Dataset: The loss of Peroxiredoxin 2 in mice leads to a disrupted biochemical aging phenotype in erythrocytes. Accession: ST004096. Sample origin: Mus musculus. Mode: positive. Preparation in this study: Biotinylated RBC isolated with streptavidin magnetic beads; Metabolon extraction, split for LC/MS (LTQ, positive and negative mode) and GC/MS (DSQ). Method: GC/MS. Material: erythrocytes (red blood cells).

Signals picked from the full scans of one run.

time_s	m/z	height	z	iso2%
251	221.3	7.4e4	-	-
252	116.1	9.0e4	-	-
252	318.2	2.4e5	1	16
252	225.1	2.1e5	1	20
252	146.0	9.1e4	-	-
252	71.1	7.6e4	-	-
252	206.3	1.1e5	-	-
252	205.3	7.1e4	-	-
253	146.4	1.3e5	-	-
253	115.1	3.1e5	-	-
253	59.0	1.5e5	-	-
253	131.1	1.1e5	-	-
253	173.3	1.1e5	-	-
253	100.2	7.1e4	-	-
253	130.7	1.6e5	-	-
253	58.1	1.4e5	-	-
253	85.3	1.4e5	-	-
253	56.2	1.3e5	-	-
253	282.2	7.2e4	-	-
253	57.1	7.0e4	-	-
253	114.3	6.9e4	-	-
254	187.1	7.0e4	-	-
255	280.8	1.1e5	-	-
255	96.1	7.0e4	-	-
255	58.4	7.8e4	-	-
256	146.3	1.1e5	-	-
257	267.1	8.6e4	-	-
258	57.1	1.7e5	-	-
258	84.2	1.1e5	-	-
258	96.2	8.1e4	-	-
259	187.6	1.0e5	-	-
259	205.8	7.3e4	-	-
259	295.1	2.4e5	1	7
259	209.1	1.8e5	1	10
259	206.4	1.7e5	-	-
260	267.2	6.9e4	-	-
260	145.7	8.6e4	-	-
261	100.1	1.7e5	-	-
261	282.1	8.4e4	-	-
261	188.2	2.1e5	-	-
